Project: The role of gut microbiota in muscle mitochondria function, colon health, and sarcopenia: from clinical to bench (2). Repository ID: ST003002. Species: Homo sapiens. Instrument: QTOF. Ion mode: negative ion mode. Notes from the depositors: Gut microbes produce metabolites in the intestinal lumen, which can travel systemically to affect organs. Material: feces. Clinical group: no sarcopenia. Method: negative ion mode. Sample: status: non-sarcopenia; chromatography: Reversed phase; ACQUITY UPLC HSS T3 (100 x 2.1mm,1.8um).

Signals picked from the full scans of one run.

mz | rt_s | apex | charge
201.888 | 282 | 3.5e2 | -
173.012 | 282 | 2.9e2 | -
121.029 | 283 | 3.2e2 | -
214.145 | 283 | 3.0e2 | -
406.207 | 283 | 4.1e2 | -
709.249 | 284 | 8.2e2 | -
343.118 | 284 | 3.9e2 | -
367.988 | 284 | 3.8e2 | -
494.287 | 284 | 3.3e2 | -
1036.991 | 284 | 3.1e2 | -
430.226 | 284 | 2.9e2 | -
674.278 | 284 | 1.4e3 | 1
545.312 | 284 | 1.1e3 | 1
690.244 | 284 | 8.5e2 | -
623.307 | 284 | 7.2e2 | -
605.296 | 284 | 5.7e2 | -
380.146 | 285 | 1.4e3 | -
155.107 | 285 | 8.0e2 | -
611.283 | 285 | 7.4e2 | -
647.260 | 285 | 6.4e2 | -
907.457 | 285 | 4.3e2 | -
334.140 | 285 | 2.9e2 | -
689.226 | 285 | 2.8e2 | -
390.119 | 286 | 4.4e2 | -
223.097 | 286 | 6.1e2 | -
179.108 | 286 | 5.6e2 | -
355.103 | 286 | 4.1e2 | -
327.123 | 286 | 4.0e2 | -
133.015 | 287 | 3.2e2 | -
253.827 | 287 | 2.2e2 | -
409.096 | 287 | 4.9e2 | -
253.050 | 288 | 5.4e2 | -
413.659 | 288 | 3.8e2 | -
189.957 | 288 | 3.8e2 | -
201.888 | 289 | 3.6e2 | -
268.953 | 289 | 2.8e2 | -
546.196 | 289 | 4.5e2 | -
254.949 | 289 | 2.8e2 | -
571.250 | 290 | 4.0e2 | -
245.896 | 290 | 2.8e2 | -
828.325 | 290 | 7.0e2 | 1
345.227 | 290 | 5.2e2 | -
258.819 | 290 | 4.9e2 | -
287.149 | 290 | 4.7e2 | -
222.831 | 290 | 4.3e2 | -
619.311 | 291 | 6.1e2 | -
210.950 | 291 | 3.6e2 | -
514.892 | 291 | 3.6e2 | -
281.248 | 291 | 2.9e2 | -
376.103 | 291 | 9.2e2 | -
313.108 | 291 | 5.6e2 | -
184.877 | 291 | 3.0e2 | -
207.102 | 292 | 1.0e3 | -
498.106 | 292 | 3.7e2 | -
422.145 | 292 | 4.7e2 | -
285.077 | 293 | 6.8e2 | -
203.832 | 293 | 6.1e2 | -
115.077 | 293 | 6.0e2 | -
211.000 | 293 | 4.7e2 | -
122.894 | 293 | 3.1e2 | -
113.097 | 294 | 7.2e2 | -
245.895 | 294 | 3.0e2 | -
189.957 | 294 | 2.6e2 | -
287.056 | 295 | 1.2e3 | -
193.050 | 295 | 3.4e2 | -
193.087 | 295 | 1.3e3 | -
364.139 | 295 | 1.2e3 | -
285.040 | 295 | 8.2e2 | -
179.841 | 295 | 4.6e2 | -
253.827 | 295 | 3.1e2 | -
301.144 | 296 | 1.6e3 | 1
337.121 | 296 | 6.8e2 | -
425.143 | 296 | 3.2e2 | -
179.035 | 296 | 4.2e2 | -
138.019 | 297 | 1.2e3 | -
365.115 | 297 | 6.9e2 | -
351.017 | 297 | 4.5e2 | -
483.234 | 297 | 3.8e2 | -
298.035 | 297 | 7.8e2 | -
454.003 | 297 | 7.3e2 | -
418.026 | 297 | 6.5e2 | -
443.131 | 297 | 6.2e2 | -
417.887 | 297 | 4.8e2 | -
391.122 | 297 | 4.1e2 | -
252.043 | 297 | 4.1e2 | -
327.123 | 298 | 1.0e3 | -
491.976 | 298 | 8.3e2 | -
489.979 | 298 | 7.8e2 | -
339.109 | 298 | 6.1e2 | -
456.001 | 298 | 4.2e2 | -
473.903 | 298 | 3.3e2 | -
327.217 | 298 | 3.3e2 | -
363.099 | 298 | 3.8e2 | -
536.321 | 298 | 3.6e2 | -
450.249 | 298 | 3.1e2 | -
416.265 | 299 | 3.4e2 | -
364.172 | 300 | 9.1e2 | -
413.199 | 300 | 8.6e2 | -
419.901 | 300 | 4.2e2 | -
415.906 | 300 | 1.5e3 | -
417.904 | 300 | 1.4e3 | -
149.025 | 300 | 1.0e3 | -
343.084 | 300 | 7.5e2 | -
121.029 | 300 | 4.0e2 | -
448.236 | 301 | 1.3e3 | 1
135.009 | 301 | 3.3e2 | -
409.095 | 301 | 1.0e3 | -
432.241 | 302 | 1.0e3 | -
183.103 | 302 | 5.2e2 | -
349.000 | 302 | 4.2e2 | -
435.270 | 302 | 5.5e2 | -
443.173 | 302 | 4.1e2 | -
273.170 | 303 | 6.0e2 | -
965.419 | 303 | 5.6e2 | -
278.061 | 304 | 9.1e2 | -
251.045 | 304 | 7.4e2 | -
119.051 | 304 | 4.3e2 | -
181.072 | 304 | 2.9e2 | -
175.076 | 304 | 1.0e3 | -
319.948 | 304 | 1.0e3 | -
149.097 | 304 | 9.6e2 | -
229.064 | 304 | 6.9e2 | -
291.054 | 304 | 6.8e2 | -
267.010 | 304 | 4.7e2 | -
413.939 | 304 | 4.1e2 | -
294.029 | 305 | 8.0e2 | -
313.035 | 305 | 7.0e2 | -
383.152 | 305 | 4.8e2 | -
426.188 | 305 | 3.8e2 | -
565.321 | 305 | 4.6e2 | -
351.015 | 305 | 2.6e2 | -
375.180 | 306 | 1.1e3 | -
542.241 | 306 | 8.9e2 | -
411.156 | 306 | 7.1e2 | -
270.617 | 306 | 1.0e3 | 2
301.201 | 306 | 8.8e2 | -
438.176 | 306 | 8.5e2 | -
217.850 | 307 | 5.0e2 | -
249.977 | 307 | 3.0e2 | -
407.279 | 307 | 8.9e2 | -
253.827 | 307 | 3.2e2 | -
313.108 | 308 | 1.4e3 | 1
304.077 | 308 | 1.0e3 | -
537.121 | 308 | 9.1e2 | -
367.139 | 308 | 7.8e2 | -
271.625 | 308 | 7.4e2 | -
461.103 | 308 | 6.4e2 | -
483.234 | 308 | 4.6e2 | -
459.105 | 309 | 1.5e3 | -
376.103 | 309 | 1.4e3 | 1
443.111 | 309 | 8.1e2 | -
390.057 | 309 | 6.3e2 | -
467.155 | 309 | 6.2e2 | -
544.256 | 309 | 6.1e2 | -
351.145 | 309 | 4.6e2 | -
268.953 | 309 | 3.3e2 | -
349.083 | 309 | 4.5e2 | -
430.225 | 309 | 4.0e2 | -
117.020 | 310 | 5.5e2 | -
193.815 | 310 | 4.8e2 | -
390.176 | 310 | 3.7e2 | -
127.871 | 310 | 3.4e2 | -
115.077 | 310 | 3.0e2 | -
283.024 | 311 | 8.9e2 | -
245.895 | 311 | 3.5e2 | -
395.210 | 311 | 8.7e2 | -
393.194 | 312 | 4.4e2 | -
222.834 | 312 | 4.3e2 | -
158.847 | 312 | 3.5e2 | -
216.880 | 312 | 2.9e2 | -
119.037 | 312 | 2.6e2 | -
491.284 | 313 | 1.5e3 | 1
430.225 | 313 | 9.6e2 | -
405.264 | 313 | 5.8e2 | -
119.947 | 313 | 4.1e2 | -
381.027 | 314 | 9.1e2 | -
243.160 | 314 | 4.2e2 | -
206.975 | 314 | 3.3e2 | -
249.978 | 314 | 3.1e2 | -
629.258 | 315 | 4.0e2 | -
168.030 | 315 | 6.9e2 | -
198.907 | 315 | 5.1e2 | -
211.000 | 315 | 3.9e2 | -
324.131 | 316 | 3.8e2 | -
327.124 | 316 | 3.1e2 | -
379.012 | 316 | 2.6e2 | -
198.808 | 316 | 2.3e2 | -
377.086 | 316 | 1.4e3 | -
470.274 | 316 | 8.7e2 | -
223.097 | 316 | 6.0e2 | -
570.118 | 316 | 3.3e2 | -
255.120 | 316 | 3.0e2 | -
179.108 | 317 | 6.7e2 | -
381.227 | 317 | 5.3e2 | -
343.212 | 317 | 5.4e2 | -
263.122 | 317 | 4.5e2 | -
464.301 | 318 | 9.8e2 | -
472.171 | 318 | 4.0e2 | -
527.251 | 318 | 3.6e2 | -
253.827 | 318 | 3.2e2 | -
